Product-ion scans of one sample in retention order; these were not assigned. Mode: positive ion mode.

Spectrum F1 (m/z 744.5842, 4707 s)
603.5863 ... 100 / 184.0166 ... 69 / 726.5099 ... 11 / 727.5261 ... 9 / 684.4559 ... 8 / 685.5255 ... 6 / 701.6853 ... 4 / 683.4960 ... 4

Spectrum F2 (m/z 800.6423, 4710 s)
184.0199 ... 100 / 741.4640 ... 23 / 757.6804 ... 22 / 782.9122 ... 11 / 659.6724 ... 8 / 782.1786 ... 8 / 536.2888 ... 6 / 544.5739 ... 4 / 776.0918 ... 4 / 576.5801 ... 4

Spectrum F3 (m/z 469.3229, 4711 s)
451.2502 ... 100 / 409.1514 ... 99 / 452.2735 ... 43 / 411.2672 ... 41 / 329.1684 ... 39 / 410.2366 ... 22 / 337.3289 ... 18 / 460.6914 ... 11 / 430.2776 ... 10 / 433.1878 ... 10

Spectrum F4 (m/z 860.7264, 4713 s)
183.9717 ... 100 / 185.0803 ... 23 / 842.7405 ... 12 / 843.7229 ... 10 / 801.5999 ... 9 / 817.6244 ... 6 / 186.0874 ... 6 / 773.6151 ... 6 / 604.3386 ... 5 / 800.5564 ... 5

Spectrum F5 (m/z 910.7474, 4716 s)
183.9957 ... 100 / 850.6470 ... 96 / 892.7107 ... 94 / 852.8668 ... 92 / 851.7162 ... 72 / 893.7310 ... 70 / 628.5007 ... 62 / 825.8306 ... 57 / 653.8748 ... 27 / 737.5519 ... 27

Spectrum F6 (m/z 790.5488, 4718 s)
184.0706 ... 100 / 185.0742 ... 11 / 128.1053 ... 5 / 133.0838 ... 4 / 186.0745 ... 3

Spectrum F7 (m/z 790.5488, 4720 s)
772.7250 ... 100 / 605.5907 ... 75 / 731.7810 ... 63 / 184.0491 ... 60 / 649.7479 ... 58 / 591.4656 ... 49 / 773.7445 ... 44 / 747.4690 ... 41 / 604.7346 ... 17 / 543.0005 ... 16

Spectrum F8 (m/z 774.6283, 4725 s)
183.9781 ... 100 / 731.5664 ... 12 / 414.3228 ... 6 / 756.7600 ... 5

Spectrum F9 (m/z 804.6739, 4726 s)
184.0330 ... 100 / 786.6418 ... 14 / 787.7026 ... 7 / 591.4841 ... 5 / 745.4319 ... 5 / 185.0807 ... 4 / 795.4229 ... 3

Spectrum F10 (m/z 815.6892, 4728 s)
184.0885 ... 100 / 797.6353 ... 60 / 755.7944 ... 21 / 756.7279 ... 14 / 559.6049 ... 13 / 798.7939 ... 13 / 772.7958 ... 12 / 757.6776 ... 7 / 785.6659 ... 7 / 185.0503 ... 6

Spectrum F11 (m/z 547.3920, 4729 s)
305.1185 ... 100 / 435.2291 ... 61 / 530.4897 ... 36 / 529.5098 ... 21 / 323.2116 ... 20 / 489.0452 ... 10 / 417.2875 ... 7 / 487.4440 ... 6 / 528.6967 ... 6 / 538.6776 ... 4

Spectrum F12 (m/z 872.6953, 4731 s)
184.0251 ... 100 / 855.5033 ... 16 / 854.5636 ... 13 / 812.5133 ... 12 / 599.5291 ... 11 / 687.8215 ... 10 / 492.5546 ... 9 / 836.8236 ... 5 / 573.8291 ... 5 / 490.4044 ... 5

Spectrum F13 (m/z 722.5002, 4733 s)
184.0705 ... 100 / 185.0741 ... 20 / 133.0840 ... 13 / 291.2274 ... 9 / 186.0749 ... 5 / 177.1095 ... 4 / 247.2027 ... 4

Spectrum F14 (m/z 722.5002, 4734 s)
705.4918 ... 100 / 704.7002 ... 26 / 183.9830 ... 17 / 662.3333 ... 12 / 185.1160 ... 10 / 706.1466 ... 6 / 291.2338 ... 6 / 679.4042 ... 5 / 664.3430 ... 4 / 678.1415 ... 4

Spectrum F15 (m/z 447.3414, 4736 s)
289.0669 ... 100 / 141.0709 ... 49 / 307.1106 ... 28 / 429.3064 ... 20 / 99.0831 ... 9 / 387.2640 ... 7 / 148.9566 ... 7 / 389.0850 ... 6 / 85.0753 ... 5 / 287.1637 ... 3

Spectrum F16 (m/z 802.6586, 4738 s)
183.9669 ... 100 / 784.6246 ... 12 / 759.6787 ... 6 / 742.7629 ... 4 / 520.5024 ... 3 / 772.5660 ... 3

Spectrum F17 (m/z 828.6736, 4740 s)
184.0157 ... 100 / 810.6227 ... 17 / 811.5095 ... 9 / 768.9521 ... 9 / 771.1998 ... 7 / 769.7651 ... 7 / 572.7251 ... 6 / 687.6625 ... 4 / 600.3697 ... 4 / 573.3771 ... 3

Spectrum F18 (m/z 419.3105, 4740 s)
149.0213 ... 100 / 360.8345 ... 32 / 135.0787 ... 18 / 117.0681 ... 12 / 95.0845 ... 12 / 109.0998 ... 11 / 361.1683 ... 10 / 224.9767 ... 8 / 275.9678 ... 8 / 222.9716 ... 7

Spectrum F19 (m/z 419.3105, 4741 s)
275.0432 ... 100 / 127.0660 ... 57 / 401.3156 ... 37 / 293.1960 ... 23 / 402.3238 ... 13 / 149.0627 ... 12 / 359.2091 ... 9 / 361.2345 ... 7 / 297.2538 ... 4 / 410.7586 ... 3

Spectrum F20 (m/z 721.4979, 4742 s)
183.9930 ... 100 / 661.2451 ... 16 / 703.4828 ... 15 / 185.0995 ... 12 / 595.3010 ... 7 / 685.3101 ... 6 / 704.5978 ... 6 / 702.8320 ... 5 / 677.4019 ... 4 / 623.7363 ... 4

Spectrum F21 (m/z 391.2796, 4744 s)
279.0927 ... 100 / 148.9647 ... 80 / 113.0666 ... 25 / 261.1125 ... 22 / 166.9718 ... 18 / 373.2441 ... 8

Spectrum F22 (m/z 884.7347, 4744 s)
183.9779 ... 100 / 504.4541 ... 5 / 601.5779 ... 4 / 825.7001 ... 4 / 867.8274 ... 3 / 867.0083 ... 3

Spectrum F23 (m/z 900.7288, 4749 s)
183.9958 ... 100 / 883.5990 ... 91 / 601.6317 ... 56 / 841.7249 ... 35 / 603.5701 ... 24 / 520.6318 ... 13 / 492.3856 ... 10 / 882.4502 ... 9 / 599.5573 ... 9 / 842.9767 ... 8

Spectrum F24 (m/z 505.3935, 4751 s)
487.4231 ... 100 / 488.3656 ... 42 / 447.3153 ... 35 / 496.9166 ... 27 / 445.1890 ... 25 / 446.2928 ... 24 / 449.3189 ... 9 / 459.5616 ... 8 / 429.2047 ... 8 / 463.1659 ... 7

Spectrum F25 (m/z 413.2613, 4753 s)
301.1893 ... 100 / 395.3297 ... 61 / 353.2220 ... 20 / 396.3910 ... 11 / 255.2813 ... 11 / 371.1373 ... 10 / 269.2440 ... 10 / 354.4027 ... 8 / 370.4256 ... 7 / 355.2218 ... 7

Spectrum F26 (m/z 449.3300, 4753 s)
431.2680 ... 100 / 389.2924 ... 56 / 390.9861 ... 53 / 432.3372 ... 19 / 407.1217 ... 14 / 179.0134 ... 13 / 141.1432 ... 13 / 413.1915 ... 12 / 291.2807 ... 11 / 403.3912 ... 10

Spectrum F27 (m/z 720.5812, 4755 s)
184.0078 ... 100 / 702.5332 ... 10 / 594.4410 ... 5 / 662.3136 ... 5 / 580.6019 ... 4 / 660.6392 ... 4 / 579.0640 ... 4

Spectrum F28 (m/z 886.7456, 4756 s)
184.0013 ... 100 / 868.6508 ... 37 / 826.6677 ... 18 / 186.1372 ... 14 / 869.3770 ... 14 / 492.4522 ... 8 / 843.9333 ... 7 / 703.9856 ... 6 / 631.4696 ... 6 / 825.5289 ... 6

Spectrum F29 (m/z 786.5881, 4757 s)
183.9727 ... 100 / 768.6713 ... 16 / 769.8339 ... 10 / 726.6284 ... 8 / 727.5420 ... 5 / 729.2906 ... 4 / 711.4124 ... 4 / 767.9568 ... 4 / 760.5657 ... 3

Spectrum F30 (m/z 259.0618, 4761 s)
241.1681 ... 100 / 217.0922 ... 57 / 242.1348 ... 46 / 199.0898 ... 39 / 216.1188 ... 33 / 201.2110 ... 25 / 159.1698 ... 21 / 223.0573 ... 13 / 227.1777 ... 12 / 185.1448 ... 12

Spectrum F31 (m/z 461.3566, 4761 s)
222.9734 ... 100 / 149.0212 ... 48 / 179.0247 ... 32 / 223.9745 ... 31 / 224.9763 ... 19 / 459.1818 ... 14 / 137.9983 ... 14 / 403.2278 ... 14 / 123.0793 ... 8 / 161.9991 ... 8

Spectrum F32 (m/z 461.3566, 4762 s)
443.3012 ... 100 / 403.3421 ... 72 / 401.1805 ... 49 / 289.2344 ... 38 / 444.2764 ... 38 / 303.2731 ... 31 / 452.2801 ... 25 / 155.1808 ... 21 / 141.0450 ... 15 / 373.3294 ... 12

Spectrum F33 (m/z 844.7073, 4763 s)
183.9958 ... 100 / 826.5276 ... 28 / 827.7992 ... 14 / 784.8979 ... 12 / 659.7212 ... 11 / 720.8167 ... 8 / 785.6145 ... 8 / 704.1198 ... 8 / 496.4058 ... 7 / 462.3755 ... 7

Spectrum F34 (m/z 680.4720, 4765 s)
663.5090 ... 100 / 662.5323 ... 95 / 624.5800 ... 94 / 620.4052 ... 64 / 595.2542 ... 42 / 622.2720 ... 35 / 634.4484 ... 25 / 521.4745 ... 21 / 311.3412 ... 20 / 645.5937 ... 18

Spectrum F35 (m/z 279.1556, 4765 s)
149.0212 ... 100 / 219.0362 ... 57 / 218.9049 ... 27 / 261.2169 ... 26 / 95.0842 ... 25 / 222.9728 ... 22 / 205.9705 ... 21 / 109.0996 ... 19 / 123.1146 ... 17 / 121.0998 ... 16

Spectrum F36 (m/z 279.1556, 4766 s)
261.2184 ... 100 / 205.0928 ... 50 / 243.2235 ... 32 / 149.0115 ... 15 / 167.0910 ... 11 / 161.1593 ... 9 / 251.1227 ... 8 / 179.2140 ... 7 / 178.0916 ... 7 / 237.1928 ... 7

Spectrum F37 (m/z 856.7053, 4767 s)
183.9770 ... 100

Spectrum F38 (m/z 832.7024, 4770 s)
183.9593 ... 100 / 185.0808 ... 10 / 814.4080 ... 10 / 815.6309 ... 4

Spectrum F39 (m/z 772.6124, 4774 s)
184.0465 ... 100 / 504.3059 ... 8 / 729.5885 ... 8 / 754.5817 ... 7 / 755.4048 ... 5 / 184.9158 ... 4 / 467.2623 ... 4 / 508.4733 ... 4 / 736.6842 ... 3

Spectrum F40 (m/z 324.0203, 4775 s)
263.9594 ... 100 / 264.9413 ... 44 / 306.2210 ... 9 / 305.2139 ... 5 / 307.2508 ... 5 / 266.1444 ... 3

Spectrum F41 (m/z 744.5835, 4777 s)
603.5624 ... 100 / 183.9843 ... 73 / 726.5957 ... 14 / 684.7529 ... 11 / 727.5393 ... 7 / 683.9541 ... 5 / 687.1287 ... 4 / 725.6910 ... 4 / 504.3970 ... 3 / 659.5927 ... 3

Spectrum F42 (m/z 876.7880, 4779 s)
184.0706 ... 100 / 577.5099 ... 74 / 603.5267 ... 27 / 817.5955 ... 18 / 146.9797 ... 16 / 185.0742 ... 12 / 95.0843 ... 10 / 265.2488 ... 10 / 121.0994 ... 9 / 693.6017 ... 8

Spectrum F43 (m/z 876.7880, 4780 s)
577.5604 ... 100 / 817.7009 ... 76 / 603.5863 ... 34 / 859.8356 ... 23 / 858.7147 ... 11 / 816.6317 ... 8 / 579.7009 ... 6 / 605.5724 ... 5 / 184.1027 ... 5 / 578.6041 ... 5

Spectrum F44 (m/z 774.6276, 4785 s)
183.9738 ... 100 / 731.4637 ... 6 / 651.5246 ... 3 / 757.7325 ... 3

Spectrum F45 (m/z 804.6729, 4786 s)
184.0069 ... 100 / 787.7366 ... 7 / 591.6055 ... 6 / 745.6819 ... 5 / 761.4752 ... 5 / 786.4996 ... 3

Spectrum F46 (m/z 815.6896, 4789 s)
184.0475 ... 100 / 797.7897 ... 24 / 674.8159 ... 17 / 756.5768 ... 15 / 757.3497 ... 13 / 755.5927 ... 12 / 806.4033 ... 10 / 783.7185 ... 9 / 408.3308 ... 8 / 489.2344 ... 8

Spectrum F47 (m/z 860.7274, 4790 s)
184.0187 ... 100 / 860.7306 ... 49 / 185.0258 ... 41 / 842.7861 ... 25 / 843.5828 ... 23 / 186.1348 ... 8 / 801.7772 ... 7 / 842.0126 ... 7 / 800.7277 ... 6 / 850.9641 ... 5

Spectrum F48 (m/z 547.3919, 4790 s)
305.1338 ... 100 / 193.0104 ... 18 / 133.0840 ... 11 / 263.0145 ... 8 / 292.2306 ... 4 / 467.2112 ... 4 / 205.9629 ... 3 / 224.9744 ... 3

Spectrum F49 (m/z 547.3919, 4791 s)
305.1050 ... 100 / 435.2337 ... 60 / 530.3910 ... 51 / 323.1800 ... 16 / 529.3954 ... 16 / 487.2817 ... 10 / 417.2772 ... 10 / 489.2156 ... 7 / 488.0548 ... 5 / 538.9986 ... 4

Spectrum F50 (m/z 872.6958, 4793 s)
183.9659 ... 100 / 855.6792 ... 33 / 854.5756 ... 25 / 687.8483 ... 14 / 464.5166 ... 11 / 813.8180 ... 10 / 492.5324 ... 9 / 575.6072 ... 8 / 599.6935 ... 8 / 787.4592 ... 6

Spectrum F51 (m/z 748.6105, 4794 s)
183.9758 ... 100 / 730.5409 ... 17 / 364.2428 ... 12 / 731.4529 ... 8 / 185.0538 ... 7 / 607.6050 ... 6 / 688.3109 ... 5 / 385.3677 ... 4 / 690.2833 ... 4 / 563.6993 ... 4

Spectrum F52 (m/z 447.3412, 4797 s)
289.0966 ... 100 / 141.0738 ... 57 / 307.2599 ... 25 / 429.4531 ... 24 / 85.1056 ... 10 / 389.3041 ... 7 / 99.1083 ... 7 / 149.0922 ... 5 / 431.3355 ... 4 / 387.0645 ... 4

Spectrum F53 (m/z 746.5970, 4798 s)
183.9655 ... 100 / 605.5702 ... 23 / 728.2427 ... 7 / 547.4153 ... 6 / 729.3912 ... 6 / 703.6537 ... 4

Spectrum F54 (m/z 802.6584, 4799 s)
184.0222 ... 100 / 784.6606 ... 12 / 759.7122 ... 8 / 785.6829 ... 5

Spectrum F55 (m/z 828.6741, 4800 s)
183.9862 ... 100 / 769.6785 ... 17 / 811.1201 ... 12 / 811.7643 ... 10 / 810.3112 ... 9 / 572.6799 ... 8 / 687.6200 ... 7 / 792.4696 ... 7 / 768.6436 ... 7 / 808.5363 ... 5

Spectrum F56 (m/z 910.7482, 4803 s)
852.8336 ... 100 / 892.7762 ... 93 / 851.6862 ... 89 / 183.9603 ... 88 / 850.7166 ... 81 / 893.8059 ... 61 / 627.4899 ... 41 / 825.8500 ... 40 / 628.6025 ... 29 / 847.5548 ... 23

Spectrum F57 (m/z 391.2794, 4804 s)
279.1411 ... 100 / 148.9826 ... 80 / 113.1105 ... 26 / 261.1035 ... 17 / 166.9915 ... 14 / 373.2795 ... 8 / 260.2353 ... 4 / 331.1971 ... 4

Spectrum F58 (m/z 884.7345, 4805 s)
184.0139 ... 100 / 825.6765 ... 5 / 866.1526 ... 5 / 867.1473 ... 4 / 628.2256 ... 3

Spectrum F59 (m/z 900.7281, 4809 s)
184.0593 ... 100 / 883.6840 ... 77 / 601.5892 ... 53 / 841.7617 ... 47 / 882.5291 ... 37 / 603.6227 ... 24 / 464.5193 ... 16 / 864.6744 ... 15 / 599.6288 ... 13 / 840.5050 ... 12

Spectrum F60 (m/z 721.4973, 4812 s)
183.9684 ... 100 / 703.3577 ... 21 / 661.2460 ... 18 / 185.0343 ... 16 / 663.2368 ... 8 / 437.1333 ... 7 / 595.4064 ... 7 / 704.5767 ... 7 / 548.6090 ... 6 / 636.3632 ... 5

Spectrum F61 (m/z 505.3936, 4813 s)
487.4342 ... 100 / 488.3389 ... 65 / 447.2660 ... 44 / 445.1504 ... 42 / 496.8840 ... 25 / 496.2537 ... 18 / 463.2541 ... 16 / 429.3868 ... 14 / 446.2049 ... 12 / 411.3275 ... 10

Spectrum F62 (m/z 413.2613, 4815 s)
301.1371 ... 100 / 395.2092 ... 32 / 353.0354 ... 13 / 371.1411 ... 12 / 355.0099 ... 11 / 396.1759 ... 10 / 255.3225 ... 9 / 313.2194 ... 9 / 367.2588 ... 7 / 377.2342 ... 7

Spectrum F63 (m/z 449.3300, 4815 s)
431.3810 ... 100 / 389.0211 ... 45 / 391.1663 ... 42 / 432.3141 ... 25 / 413.3087 ... 20 / 405.7708 ... 17 / 141.0604 ... 15 / 406.9991 ... 13 / 403.4259 ... 13 / 142.1097 ... 12

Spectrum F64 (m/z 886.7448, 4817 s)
184.0181 ... 100 / 868.9314 ... 21 / 185.1032 ... 15 / 869.7830 ... 11 / 826.5637 ... 10 / 864.9137 ... 10 / 504.4415 ... 10 / 186.1019 ... 7 / 828.2705 ... 7 / 745.8666 ... 6

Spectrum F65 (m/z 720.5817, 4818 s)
184.0268 ... 100 / 702.7177 ... 17 / 703.5142 ... 11 / 701.9042 ... 6 / 660.4193 ... 5 / 594.4037 ... 5 / 184.9374 ... 4 / 482.4938 ... 3

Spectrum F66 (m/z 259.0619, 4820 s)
241.1435 ... 100 / 199.0852 ... 38 / 242.1500 ... 31 / 217.1070 ... 27 / 171.0647 ... 16 / 215.1309 ... 15 / 216.1086 ... 14 / 213.1692 ... 11 / 156.9864 ... 11 / 223.0455 ... 11

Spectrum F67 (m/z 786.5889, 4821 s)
184.0231 ... 100 / 769.0248 ... 7 / 726.5225 ... 7 / 504.3720 ... 5 / 448.4127 ... 5 / 729.5311 ... 5 / 768.0190 ... 5 / 534.2806 ... 4 / 185.1508 ... 4 / 601.5621 ... 4

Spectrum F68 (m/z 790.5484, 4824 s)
184.0706 ... 100 / 185.0742 ... 11 / 128.1052 ... 6 / 186.0753 ... 5 / 124.9978 ... 4

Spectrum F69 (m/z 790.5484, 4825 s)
731.5347 ... 100 / 184.1051 ... 86 / 591.4346 ... 60 / 605.8162 ... 59 / 730.4332 ... 59 / 773.6925 ... 52 / 747.6337 ... 50 / 649.5963 ... 42 / 663.4723 ... 40 / 772.9050 ... 18

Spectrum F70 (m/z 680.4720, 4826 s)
662.3402 ... 100 / 663.4248 ... 62 / 624.3851 ... 55 / 621.9321 ... 32 / 620.3656 ... 17 / 622.7746 ... 15 / 326.1878 ... 15 / 568.3963 ... 10 / 672.0068 ... 9 / 648.3819 ... 9

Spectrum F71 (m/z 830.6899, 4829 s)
184.0082 ... 100 / 812.8220 ... 5

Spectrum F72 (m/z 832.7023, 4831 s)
183.9900 ... 100 / 773.5963 ... 6 / 814.8651 ... 6 / 185.0338 ... 5

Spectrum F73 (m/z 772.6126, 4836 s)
183.9886 ... 100 / 754.6515 ... 9 / 729.6903 ... 9 / 631.4685 ... 7 / 712.5253 ... 4 / 629.1502 ... 4

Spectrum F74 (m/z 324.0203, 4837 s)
263.9901 ... 100 / 265.0600 ... 57 / 306.2599 ... 19 / 305.2849 ... 9 / 307.2580 ... 7 / 266.1592 ... 6 / 281.8911 ... 4

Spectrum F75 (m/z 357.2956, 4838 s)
115.0374 ... 100 / 287.0026 ... 39 / 332.9328 ... 15 / 95.0843 ... 13 / 116.9661 ... 13 / 109.0992 ... 11 / 272.9097 ... 9 / 106.8716 ... 8 / 206.9659 ... 7 / 109.0622 ... 7

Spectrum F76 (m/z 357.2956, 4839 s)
339.3387 ... 100 / 245.2231 ... 64 / 115.1216 ... 39 / 297.0678 ... 37 / 315.1888 ... 29 / 340.1471 ... 18 / 133.0522 ... 14 / 300.3084 ... 12 / 311.2372 ... 10 / 283.3325 ... 10

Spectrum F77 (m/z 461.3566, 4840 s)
222.9732 ... 100 / 149.0212 ... 53 / 223.9750 ... 32 / 179.0240 ... 30 / 459.1839 ... 18 / 137.9989 ... 17 / 224.9749 ... 17 / 403.2244 ... 13 / 95.0844 ... 9 / 207.9622 ... 7

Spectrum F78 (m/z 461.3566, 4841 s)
443.4146 ... 100 / 403.2679 ... 70 / 401.0863 ... 43 / 289.1411 ... 27 / 444.3266 ... 24 / 141.0882 ... 19 / 155.1189 ... 18 / 452.5096 ... 18 / 303.2592 ... 16 / 321.2343 ... 13

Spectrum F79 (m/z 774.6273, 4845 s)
184.0168 ... 100 / 731.6284 ... 16 / 757.6222 ... 5 / 756.6589 ... 5 / 633.7879 ... 4

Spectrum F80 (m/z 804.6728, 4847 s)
184.0103 ... 100 / 787.6139 ... 14 / 786.7106 ... 10 / 745.7646 ... 10 / 761.1113 ... 7 / 591.5393 ... 5 / 663.6412 ... 4 / 621.8151 ... 4 / 720.4767 ... 3

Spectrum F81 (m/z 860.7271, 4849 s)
184.0141 ... 100 / 185.0302 ... 23 / 842.6654 ... 21 / 843.7246 ... 17 / 604.0601 ... 7 / 801.6997 ... 7 / 800.6624 ... 6 / 186.0731 ... 4 / 716.7804 ... 4 / 478.4284 ... 4

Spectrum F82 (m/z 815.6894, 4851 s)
183.9669 ... 100 / 797.8246 ... 87 / 757.2887 ... 17 / 756.5061 ... 17 / 573.5190 ... 16 / 779.0098 ... 12 / 798.6554 ... 12 / 559.6442 ... 11 / 655.2800 ... 11 / 755.4904 ... 10

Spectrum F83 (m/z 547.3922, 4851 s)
305.1338 ... 100 / 193.0104 ... 14 / 133.0843 ... 10 / 263.0147 ... 8 / 292.2322 ... 4 / 467.2133 ... 3 / 165.0887 ... 3

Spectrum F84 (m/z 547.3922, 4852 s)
305.1013 ... 100 / 435.1836 ... 59 / 530.4216 ... 40 / 529.5491 ... 22 / 323.1303 ... 19 / 487.0533 ... 12 / 489.3215 ... 9 / 538.8167 ... 8 / 417.0274 ... 5 / 490.2720 ... 4

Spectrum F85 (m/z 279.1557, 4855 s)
149.0213 ... 100 / 219.0372 ... 46 / 109.0996 ... 32 / 95.0844 ... 31 / 205.9719 ... 31 / 201.0429 ... 27 / 222.9739 ... 27 / 206.9702 ... 26 / 207.9730 ... 24 / 123.1152 ... 20

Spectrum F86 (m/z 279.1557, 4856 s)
205.0435 ... 100 / 261.1751 ... 94 / 237.0783 ... 34 / 262.1101 ... 19 / 235.2993 ... 18 / 193.0977 ... 18 / 218.9540 ... 17 / 148.9996 ... 15 / 167.2008 ... 14 / 181.1450 ... 13

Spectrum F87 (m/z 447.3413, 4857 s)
289.0814 ... 100 / 141.1723 ... 63 / 307.2670 ... 18 / 429.4447 ... 17 / 389.0492 ... 7 / 288.0103 ... 6 / 387.2061 ... 4 / 405.4290 ... 4 / 149.0482 ... 3

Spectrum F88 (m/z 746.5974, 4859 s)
183.9777 ... 100 / 605.6305 ... 27 / 547.3762 ... 8 / 729.6208 ... 8 / 728.8223 ... 6 / 703.5062 ... 5 / 686.5548 ... 5 / 727.9449 ... 4

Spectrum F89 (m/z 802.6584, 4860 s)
184.0080 ... 100 / 784.3977 ... 7 / 742.5006 ... 4 / 546.7468 ... 4 / 184.9402 ... 3 / 661.5303 ... 3

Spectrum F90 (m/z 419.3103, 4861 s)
149.0212 ... 100 / 360.8339 ... 53 / 135.0787 ... 24 / 275.9682 ... 12 / 361.1699 ... 10 / 109.0999 ... 10 / 205.9666 ... 8 / 123.1154 ... 8 / 117.0684 ... 8 / 123.0799 ... 8

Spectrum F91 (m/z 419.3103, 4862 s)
275.0777 ... 100 / 127.0674 ... 53 / 293.1400 ... 32 / 401.2506 ... 32 / 359.0439 ... 23 / 402.2445 ... 16 / 149.0598 ... 11 / 383.2622 ... 9 / 361.1892 ... 7 / 375.2587 ... 5

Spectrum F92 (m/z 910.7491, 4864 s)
851.8604 ... 100 / 184.0160 ... 63 / 892.3394 ... 61 / 850.5795 ... 56 / 627.5406 ... 41 / 852.6895 ... 38 / 825.7076 ... 37 / 893.3739 ... 36 / 625.6740 ... 24 / 867.5557 ... 22

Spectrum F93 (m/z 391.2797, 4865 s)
279.1208 ... 100 / 148.9457 ... 83 / 113.0873 ... 26 / 166.9828 ... 21 / 261.0095 ... 19 / 373.2477 ... 10 / 331.1456 ... 4

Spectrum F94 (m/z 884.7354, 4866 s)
184.0013 ... 100 / 825.6984 ... 6 / 824.6549 ... 5 / 701.8007 ... 4 / 627.6604 ... 4 / 841.1250 ... 4 / 866.7242 ... 3

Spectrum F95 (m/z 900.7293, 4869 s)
184.0253 ... 100 / 883.6466 ... 92 / 841.6989 ... 52 / 601.6294 ... 39 / 603.6007 ... 28 / 882.2738 ... 18 / 636.6225 ... 17 / 857.5258 ... 14 / 865.8821 ... 13 / 715.5055 ... 10

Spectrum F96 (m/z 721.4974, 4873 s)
184.0008 ... 100 / 703.5424 ... 42 / 661.3588 ... 30 / 185.0540 ... 12 / 704.4576 ... 10 / 663.7253 ... 8 / 677.1753 ... 7 / 662.9143 ... 7 / 685.5159 ... 6 / 633.3954 ... 5

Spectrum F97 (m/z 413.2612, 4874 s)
301.1201 ... 100 / 395.2189 ... 53 / 353.1183 ... 21 / 354.8156 ... 19 / 371.1109 ... 8 / 377.2921 ... 6 / 325.2823 ... 6 / 255.2971 ... 6 / 269.2840 ... 5 / 171.0459 ... 5

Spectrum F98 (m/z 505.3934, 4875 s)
487.4268 ... 100 / 447.1672 ... 37 / 496.7056 ... 35 / 488.3257 ... 34 / 445.2149 ... 32 / 446.1039 ... 20 / 443.3907 ... 11 / 469.4875 ... 9 / 461.3492 ... 8 / 431.3172 ... 8

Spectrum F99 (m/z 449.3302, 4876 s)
431.4439 ... 100 / 391.0820 ... 60 / 389.2555 ... 31 / 432.2954 ... 25 / 390.4039 ... 21 / 290.2105 ... 19 / 178.9608 ... 15 / 435.8802 ... 12 / 364.3008 ... 12 / 367.3134 ... 12

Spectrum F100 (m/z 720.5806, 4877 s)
183.9791 ... 100 / 702.5931 ... 13 / 660.3812 ... 7 / 701.9728 ... 5 / 594.4298 ... 5 / 703.6295 ... 5 / 662.3982 ... 4 / 661.4460 ... 3 / 635.2405 ... 3

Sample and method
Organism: Homo sapiens
MS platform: LTQ Orbitrap Velos
Preparation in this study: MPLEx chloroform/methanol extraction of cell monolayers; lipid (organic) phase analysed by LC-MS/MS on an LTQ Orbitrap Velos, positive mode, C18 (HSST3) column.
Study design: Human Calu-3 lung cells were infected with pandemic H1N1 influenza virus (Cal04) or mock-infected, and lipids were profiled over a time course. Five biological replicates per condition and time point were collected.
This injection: material: cultured lung cells, lipid extract; method: lipidomics LC-MS/MS, positive mode, C18 column, LTQ Orbitrap Velos; time: 24 h; extract: MPLEx chloroform/methanol, organic phase (lipids); strain: Calu-3; treatment: pandemic H1N1 influenza virus (Cal04)
Data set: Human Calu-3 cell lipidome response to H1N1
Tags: omics, lipidomics, H7N9
